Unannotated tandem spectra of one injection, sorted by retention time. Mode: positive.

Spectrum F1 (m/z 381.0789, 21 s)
mz,intensity
103.0241,10
145.0338,10
147.0498,13
157.0345,15
173.0292,20
175.0446,14
219.0347,28
237.0475,10
261.0462,44
273.0454,11
294.1104,6
381.0785,100

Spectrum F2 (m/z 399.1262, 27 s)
mz,intensity
173.0124,22
191.0226,19
205.0468,6
287.1016,7
399.1273,100

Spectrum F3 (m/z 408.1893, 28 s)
mz,intensity
77.0473,7
137.0596,16
162.0912,17
167.0701,100
180.1022,11
181.0853,9
193.1094,26
210.1123,55
211.0612,9
211.0967,28
220.1318,12
224.1283,10
328.1513,8
390.1922,21

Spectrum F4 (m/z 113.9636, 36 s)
mz,intensity
86.0602,1
90.9477,100
91.0571,2
108.9583,23
113.9637,37

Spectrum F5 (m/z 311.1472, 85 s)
mz,intensity
88.0377,2
267.1205,11
293.1356,5
311.1457,100

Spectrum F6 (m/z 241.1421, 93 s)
mz,intensity
95.0490,10
99.0441,14
107.0857,6
123.0800,7
159.0806,6
159.1156,5
165.0915,5
167.0697,7
169.8592,6
181.0858,11
195.1016,9
197.0117,6
223.0960,9
241.1410,100

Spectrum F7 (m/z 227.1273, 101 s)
mz,intensity
93.0697,9
97.0648,9
99.0440,12
109.0652,16
121.0648,9
123.0806,13
125.0597,14
149.0965,11
167.0704,19
191.1075,10
209.0126,7
209.0442,11
209.0810,7
227.1260,100

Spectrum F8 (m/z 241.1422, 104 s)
mz,intensity
95.0491,6
99.0441,11
107.0860,6
135.0808,7
149.0964,7
163.0745,6
177.0910,11
181.0854,11
195.1011,5
197.0486,8
205.1221,8
223.0952,14
223.1316,8
241.1412,100

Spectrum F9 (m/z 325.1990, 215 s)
mz,intensity
93.0698,7
95.0491,7
99.0440,11
107.0853,8
109.0650,9
119.0853,7
123.0806,8
127.1118,10
153.0909,7
161.0963,7
209.1151,11
251.1620,9
307.1886,11
325.1977,100

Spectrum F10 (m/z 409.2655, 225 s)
mz,intensity
93.0699,80
95.0492,74
95.0856,66
99.0442,93
107.0855,76
109.0648,80
119.0858,78
123.0802,77
125.0960,100
135.0805,69
149.0961,67
167.0700,69
335.1828,69
391.2092,83

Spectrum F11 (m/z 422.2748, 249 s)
mz,intensity
95.0860,36
97.1012,64
107.0855,58
125.0961,100
138.0671,33
188.0439,36
189.1115,72
217.1444,64
245.1395,56
355.1010,44
364.2173,76
387.2388,75

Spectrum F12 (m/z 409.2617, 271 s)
mz,intensity
81.0699,16
83.0493,16
85.0649,17
93.0700,21
95.0855,18
99.0440,19
107.0855,21
109.0647,16
109.1012,16
121.1011,18
123.0803,20
125.0963,25
133.1012,18
409.2633,100

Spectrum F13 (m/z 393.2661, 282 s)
mz,intensity
93.0698,21
99.0440,20
107.0852,27
109.0648,28
121.1013,25
123.0802,26
125.0959,27
127.1117,20
149.0961,19
163.1115,22
205.1221,18
357.2438,19
375.2526,20
393.2633,100

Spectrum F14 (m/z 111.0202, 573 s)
mz,intensity
84.9453,5
88.0043,100
97.0095,58

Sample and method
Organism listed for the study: Homo sapiens
Acquired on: Q Exactive
Study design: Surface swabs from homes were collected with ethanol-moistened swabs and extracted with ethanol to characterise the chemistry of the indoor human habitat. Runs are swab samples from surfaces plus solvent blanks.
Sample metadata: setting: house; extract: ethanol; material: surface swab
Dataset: Homechem LCMS data
Repository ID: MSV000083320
